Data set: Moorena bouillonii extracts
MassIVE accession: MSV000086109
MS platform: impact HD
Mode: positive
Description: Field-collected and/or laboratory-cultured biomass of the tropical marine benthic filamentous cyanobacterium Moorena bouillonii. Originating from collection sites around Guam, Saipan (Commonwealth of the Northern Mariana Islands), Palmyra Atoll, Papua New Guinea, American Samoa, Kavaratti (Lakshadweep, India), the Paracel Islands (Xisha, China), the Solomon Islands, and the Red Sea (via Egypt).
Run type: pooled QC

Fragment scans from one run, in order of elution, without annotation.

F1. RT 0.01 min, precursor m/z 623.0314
623.031  1000 / 540.004  920 / 477.986  357 / 558.015  312 / 393.965  210 / 455.983  206 / 475.989  199 / 413.971  125 / 415.967  123 / 331.944  110 / 541.008  92 / 351.952  83 / 289.931  56 / 457.980  55 / 269.924  46 / 353.947  45 / 290.915  45 / 333.939  39 / 291.927  38 / 287.935  37 / 559.020  37 / 329.948  36 / 373.957  36 / 395.962  36

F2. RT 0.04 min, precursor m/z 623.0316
623.032  1000 / 540.004  893 / 477.986  380 / 558.015  298 / 475.990  209 / 393.964  209 / 455.983  187 / 413.970  132 / 415.967  128 / 331.944  126 / 541.006  103 / 351.952  89 / 289.930  65 / 457.979  57 / 353.947  47 / 269.924  45 / 290.916  44 / 287.936  43 / 373.959  41 / 333.940  40 / 559.019  38 / 311.936  37 / 395.960  36

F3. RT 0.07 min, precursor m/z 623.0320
623.031  1000 / 540.004  867 / 477.986  311 / 558.015  271 / 393.964  183 / 475.989  180 / 455.983  164 / 413.971  120 / 415.966  106 / 331.944  100 / 541.006  99 / 351.951  68 / 457.978  57 / 289.931  57 / 353.946  40 / 329.949  39 / 290.916  37 / 395.962  37

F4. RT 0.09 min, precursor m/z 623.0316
623.031  1000 / 540.004  964 / 477.985  375 / 558.015  309 / 393.964  225 / 475.989  210 / 455.983  198 / 413.971  150 / 415.966  135 / 331.944  127 / 541.007  98 / 351.952  82 / 289.931  66 / 457.979  57 / 373.958  46 / 287.934  45 / 269.923  45 / 353.946  45 / 125.966  43 / 290.914  41 / 291.927  40 / 478.982  39 / 329.949  38

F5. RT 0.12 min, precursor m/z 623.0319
623.031  1000 / 540.004  975 / 477.985  393 / 558.015  320 / 393.963  235 / 475.991  219 / 455.983  204 / 415.967  148 / 413.970  140 / 331.944  116 / 541.009  98 / 351.951  83 / 289.932  76 / 457.979  72 / 395.959  49 / 353.947  47 / 269.924  46 / 478.985  44 / 290.915  44 / 291.928  41 / 373.956  40 / 287.936  39 / 329.948  38 / 125.966  37

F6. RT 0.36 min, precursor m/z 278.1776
191.066  1000 / 117.043  789 / 233.116  787 / 218.092  660 / 205.083  646 / 105.042  596 / 91.024  498 / 278.177  396 / 155.063  380 / 179.064  366 / 203.068  364 / 204.076  310 / 129.044  286 / 178.057  272 / 219.095  229 / 192.073  222 / 193.082  173 / 234.122  161 / 115.027  123 / 207.099  93 / 217.082  85 / 206.086  79 / 141.043  69 / 156.067  59 / 84.048  57 / 103.025  51 / 118.046  44 / 190.057  43 / 167.060  41 / 130.049  40 / 106.047  38 / 165.050  35 / 160.967  34 / 153.048  34 / 142.052  34 / 154.055  33

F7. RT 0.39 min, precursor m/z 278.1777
191.066  1000 / 233.117  714 / 218.092  657 / 117.043  570 / 105.042  503 / 205.083  440 / 91.024  431 / 278.177  404 / 179.065  371 / 155.062  347 / 192.072  258 / 178.058  251 / 129.044  244 / 203.068  242 / 204.074  242 / 193.083  136 / 84.049  131 / 115.028  126 / 206.085  112 / 219.097  109 / 234.119  107 / 217.084  74 / 231.104  65 / 141.047  56 / 156.065  56 / 207.096  55 / 118.045  50 / 128.036  49 / 180.070  47 / 92.026  46 / 103.025  42 / 190.059  38 / 108.017  37 / 106.046  36 / 216.076  31 / 165.046  31

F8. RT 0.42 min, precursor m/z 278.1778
191.067  1000 / 233.117  751 / 218.092  744 / 205.082  624 / 91.023  555 / 117.043  537 / 278.178  482 / 105.041  455 / 179.065  407 / 204.074  405 / 178.057  374 / 129.044  294 / 155.063  281 / 203.068  280 / 192.074  205 / 193.082  194 / 153.046  125 / 217.084  116 / 234.120  110 / 141.044  106 / 206.086  104 / 84.050  92 / 231.102  89 / 103.025  80 / 118.046  69 / 115.025  68 / 202.061  63 / 106.044  58 / 194.084  50 / 128.037  48 / 219.098  47 / 124.062  40 / 180.066  40 / 167.062  38

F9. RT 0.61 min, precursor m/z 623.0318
623.032  1000 / 540.004  955 / 477.986  372 / 558.016  315 / 475.990  238 / 393.964  232 / 455.983  200 / 413.971  152 / 415.966  131 / 331.944  129 / 541.007  104 / 351.952  94 / 289.931  76 / 457.979  63 / 395.959  47 / 353.948  46 / 287.935  43 / 329.949  42 / 478.984  40 / 333.939  40 / 290.915  40 / 269.924  39

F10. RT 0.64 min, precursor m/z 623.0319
623.032  1000 / 540.004  919 / 477.986  384 / 558.016  303 / 393.963  216 / 475.990  203 / 455.984  188 / 415.967  150 / 413.972  137 / 331.944  121 / 541.005  91 / 351.951  88 / 457.979  65 / 289.931  62 / 353.947  50 / 290.916  49 / 329.948  44 / 269.923  41 / 395.960  41 / 333.941  40 / 373.957  40 / 291.927  38 / 311.938  36 / 478.983  36 / 287.935  36

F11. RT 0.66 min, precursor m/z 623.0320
623.031  1000 / 540.004  917 / 477.985  367 / 558.015  313 / 393.963  205 / 475.990  193 / 455.983  190 / 413.971  136 / 415.967  130 / 331.945  106 / 541.005  105 / 351.952  75 / 289.931  72 / 457.979  56 / 353.947  46 / 291.926  43 / 395.960  42 / 125.965  38

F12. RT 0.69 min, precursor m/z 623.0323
623.032  1000 / 540.004  953 / 477.985  370 / 558.015  320 / 393.964  220 / 475.990  216 / 455.983  184 / 415.967  146 / 413.971  145 / 331.945  135 / 541.007  103 / 351.952  79 / 289.931  65 / 457.979  60 / 329.948  50 / 353.947  49 / 373.957  46 / 269.923  45 / 291.928  43 / 478.984  42 / 395.959  41 / 287.935  40 / 125.965  39 / 290.916  39

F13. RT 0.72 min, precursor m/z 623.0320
623.032  1000 / 540.004  931 / 477.985  368 / 558.015  332 / 475.989  222 / 393.964  217 / 455.982  190 / 413.970  139 / 415.967  122 / 331.944  117 / 541.007  85 / 351.952  79 / 289.932  62 / 457.979  57 / 291.927  47 / 395.960  44 / 290.915  43 / 269.923  42 / 287.935  41 / 478.983  41 / 373.958  39 / 333.940  39 / 353.947  38 / 559.017  37

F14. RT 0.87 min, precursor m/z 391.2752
149.000  1000 / 391.275  117 / 121.001  90 / 150.004  73 / 133.943  49 / 263.148  45

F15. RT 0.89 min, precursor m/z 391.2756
149.000  1000 / 391.276  223 / 150.001  53 / 177.063  51

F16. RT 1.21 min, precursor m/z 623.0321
623.032  1000 / 540.004  921 / 477.986  378 / 558.015  308 / 393.964  232 / 475.991  227 / 455.983  195 / 413.972  148 / 415.967  137 / 331.945  122 / 541.006  99 / 351.951  87 / 289.932  74 / 457.978  55 / 269.924  51 / 353.947  43 / 373.959  42 / 478.983  41 / 125.965  39 / 352.936  38 / 559.018  38 / 395.961  37 / 333.940  37 / 290.916  36

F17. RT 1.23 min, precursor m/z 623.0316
623.032  1000 / 540.004  931 / 477.986  362 / 558.015  296 / 393.964  213 / 475.991  212 / 455.982  202 / 415.966  134 / 413.971  134 / 331.944  113 / 541.007  96 / 351.952  79 / 289.931  61 / 457.979  58 / 269.924  48 / 353.947  46 / 478.982  46 / 290.916  41 / 287.934  40 / 395.958  38

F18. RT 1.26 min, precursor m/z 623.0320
623.032  1000 / 540.004  929 / 477.986  367 / 558.015  289 / 393.964  223 / 475.990  217 / 455.983  185 / 413.971  130 / 415.967  127 / 331.945  109 / 541.007  107 / 351.951  86 / 289.932  65 / 457.980  60 / 353.947  43 / 478.982  39 / 125.965  38 / 269.923  37

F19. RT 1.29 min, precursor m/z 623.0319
623.032  1000 / 540.004  900 / 477.985  361 / 558.015  290 / 393.964  228 / 475.990  202 / 455.982  176 / 415.966  128 / 413.971  123 / 331.944  111 / 541.005  92 / 351.951  86 / 289.931  61 / 457.978  56 / 290.915  43 / 395.959  41 / 373.958  41 / 353.948  39 / 291.927  38 / 478.984  38 / 329.949  38

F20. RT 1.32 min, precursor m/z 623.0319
623.032  1000 / 540.004  977 / 477.986  382 / 558.014  311 / 393.964  237 / 475.990  212 / 455.983  174 / 413.970  148 / 415.967  132 / 331.943  115 / 541.007  90 / 351.951  85 / 289.931  61 / 457.978  56 / 373.957  46 / 290.914  45 / 478.982  44 / 269.923  43 / 559.017  42 / 353.947  41 / 333.939  39 / 395.960  39 / 329.948  39 / 287.936  38

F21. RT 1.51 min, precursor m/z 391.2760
149.000  1000 / 391.274  184 / 150.003  81 / 327.151  69 / 115.932  55 / 311.177  49

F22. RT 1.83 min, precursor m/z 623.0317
623.032  1000 / 540.004  888 / 477.986  353 / 558.015  277 / 393.964  242 / 475.989  220 / 455.984  186 / 413.971  132 / 415.967  113 / 331.945  110 / 541.006  97 / 351.951  82 / 289.931  65 / 457.978  55 / 478.983  51 / 125.965  45 / 290.915  41 / 353.946  41 / 373.957  38 / 329.948  38 / 269.924  37 / 333.940  37

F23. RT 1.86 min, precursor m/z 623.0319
623.032  1000 / 540.004  881 / 477.985  318 / 558.015  290 / 475.990  191 / 393.964  181 / 455.983  167 / 415.967  129 / 413.971  117 / 331.944  95 / 541.007  91 / 351.950  75 / 457.978  52 / 289.932  52 / 353.948  41 / 290.915  39 / 333.940  39 / 373.957  37

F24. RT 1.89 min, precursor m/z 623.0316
623.032  1000 / 540.004  906 / 477.985  360 / 558.016  292 / 393.964  214 / 475.989  212 / 455.982  196 / 413.971  134 / 415.967  131 / 331.944  123 / 541.007  98 / 351.951  84 / 457.980  68 / 289.931  65 / 353.947  49 / 269.923  44 / 395.960  43 / 290.915  43 / 291.926  41 / 125.966  40 / 329.948  39 / 287.936  39 / 333.940  38 / 373.956  38

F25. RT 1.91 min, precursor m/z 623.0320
623.031  1000 / 540.004  793 / 477.985  333 / 558.015  275 / 393.964  196 / 475.990  181 / 455.982  155 / 413.971  122 / 415.966  119 / 331.944  102 / 541.006  81 / 351.952  75 / 289.931  60 / 457.979  51 / 478.984  39 / 353.947  38

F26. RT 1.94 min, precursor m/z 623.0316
623.031  1000 / 540.004  839 / 477.985  339 / 558.016  287 / 475.989  190 / 393.964  178 / 455.983  158 / 413.971  122 / 415.966  122 / 331.944  115 / 541.006  82 / 351.952  81 / 289.931  64 / 457.979  59 / 291.927  43 / 353.947  39 / 395.961  36 / 559.019  36

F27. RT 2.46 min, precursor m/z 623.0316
623.032  1000 / 540.004  874 / 477.985  347 / 558.015  299 / 393.963  219 / 475.990  198 / 455.983  170 / 413.971  147 / 415.967  119 / 331.944  94 / 541.007  92 / 351.952  80 / 289.930  69 / 457.979  64 / 373.957  46 / 290.916  46 / 353.947  45 / 269.924  44 / 291.927  41 / 395.961  40 / 478.983  36

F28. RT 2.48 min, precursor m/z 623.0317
623.032  1000 / 540.004  918 / 477.985  368 / 558.016  302 / 393.964  217 / 475.991  211 / 455.983  184 / 413.971  134 / 415.966  121 / 331.944  113 / 541.007  92 / 351.951  77 / 289.931  67 / 457.978  58 / 291.927  44 / 395.960  43 / 269.924  41 / 478.983  41 / 559.018  39 / 290.916  39 / 329.949  38 / 373.957  38

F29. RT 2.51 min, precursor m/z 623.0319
623.031  1000 / 540.004  991 / 477.985  383 / 558.015  328 / 393.964  232 / 475.990  230 / 455.983  180 / 413.971  155 / 415.967  136 / 331.944  136 / 541.007  107 / 351.952  92 / 289.931  73 / 457.980  65 / 125.966  47 / 395.961  44 / 478.985  44 / 290.916  44 / 329.948  43 / 269.924  42 / 287.935  41 / 373.957  39 / 559.018  39 / 353.947  38 / 352.937  37

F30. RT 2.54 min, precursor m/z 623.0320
623.032  1000 / 540.004  879 / 477.986  305 / 558.015  271 / 475.990  201 / 393.964  184 / 455.982  158 / 415.967  126 / 413.971  117 / 541.009  110 / 331.944  101 / 351.952  76 / 289.931  70 / 457.980  53 / 395.960  41 / 269.923  40 / 353.947  39 / 287.936  38 / 373.956  37 / 291.927  36

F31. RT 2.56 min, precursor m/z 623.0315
623.031  1000 / 540.004  909 / 477.985  370 / 558.016  318 / 475.990  219 / 393.964  214 / 455.983  203 / 415.966  142 / 413.970  139 / 331.944  115 / 541.008  103 / 351.951  90 / 289.931  79 / 457.978  64 / 290.915  48 / 353.947  47 / 291.926  44 / 333.939  43 / 395.960  42 / 373.958  39 / 269.924  39 / 329.948  39 / 478.982  38

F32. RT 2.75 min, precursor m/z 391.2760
149.000  1000 / 391.271  224 / 309.138  103 / 150.004  73

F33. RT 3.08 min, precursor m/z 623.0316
623.032  1000 / 540.004  906 / 477.985  351 / 558.015  316 / 393.964  221 / 475.990  219 / 455.983  192 / 413.971  143 / 415.967  128 / 331.943  123 / 541.006  98 / 351.951  86 / 289.931  61 / 457.977  59 / 269.923  48 / 478.984  45 / 353.947  44 / 373.957  43 / 290.915  41 / 287.935  41 / 329.949  41 / 333.941  36 / 309.941  36

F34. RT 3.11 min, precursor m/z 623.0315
623.032  1000 / 540.004  911 / 477.986  376 / 558.015  308 / 393.964  237 / 475.990  210 / 455.982  177 / 413.970  138 / 415.967  138 / 331.944  125 / 541.007  86 / 351.952  80 / 457.980  59 / 289.932  56 / 353.948  52 / 269.923  47 / 290.917  46 / 291.926  42 / 311.937  40 / 395.959  40 / 373.957  38

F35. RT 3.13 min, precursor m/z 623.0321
623.032  1000 / 540.004  849 / 477.985  354 / 558.015  275 / 393.964  220 / 475.991  202 / 455.983  191 / 413.972  139 / 415.966  127 / 331.944  113 / 541.007  93 / 351.951  87 / 289.932  69 / 457.981  56 / 290.915  46 / 333.940  42 / 291.927  41 / 353.947  41 / 269.923  40 / 395.961  40 / 478.986  39 / 287.935  37 / 329.949  37 / 559.019  36

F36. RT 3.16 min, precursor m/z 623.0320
623.032  1000 / 540.004  967 / 477.986  373 / 558.016  334 / 393.964  237 / 475.990  231 / 455.983  191 / 413.971  150 / 415.967  135 / 541.006  124 / 331.944  114 / 351.952  101 / 289.931  76 / 457.978  64 / 353.947  50 / 395.961  48 / 290.915  47 / 269.924  47 / 373.956  46 / 329.949  38 / 125.965  38 / 478.986  38

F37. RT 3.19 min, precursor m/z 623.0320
623.032  1000 / 540.004  915 / 477.986  343 / 558.015  332 / 475.990  224 / 393.963  206 / 455.984  191 / 413.970  133 / 415.966  130 / 331.944  114 / 541.007  104 / 351.951  75 / 289.932  63 / 457.979  61 / 287.936  45 / 395.959  44 / 478.986  44 / 353.946  41 / 269.924  40 / 311.936  40 / 329.949  39 / 291.926  39 / 333.941  39 / 373.957  38 / 290.915  37

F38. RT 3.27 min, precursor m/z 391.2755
149.000  1000 / 391.275  302 / 167.010  91 / 225.025  74 / 311.165  53

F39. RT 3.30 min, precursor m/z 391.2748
149.000  1000 / 391.274  271 / 167.009  52

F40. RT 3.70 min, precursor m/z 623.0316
623.031  1000 / 540.004  936 / 477.985  363 / 558.015  305 / 475.990  216 / 393.964  204 / 455.983  189 / 413.970  142 / 415.968  129 / 331.943  123 / 541.008  105 / 351.952  90 / 289.931  60 / 457.980  59 / 269.924  49 / 290.915  48 / 353.948  47 / 373.957  43 / 291.928  38 / 333.939  37 / 311.938  37
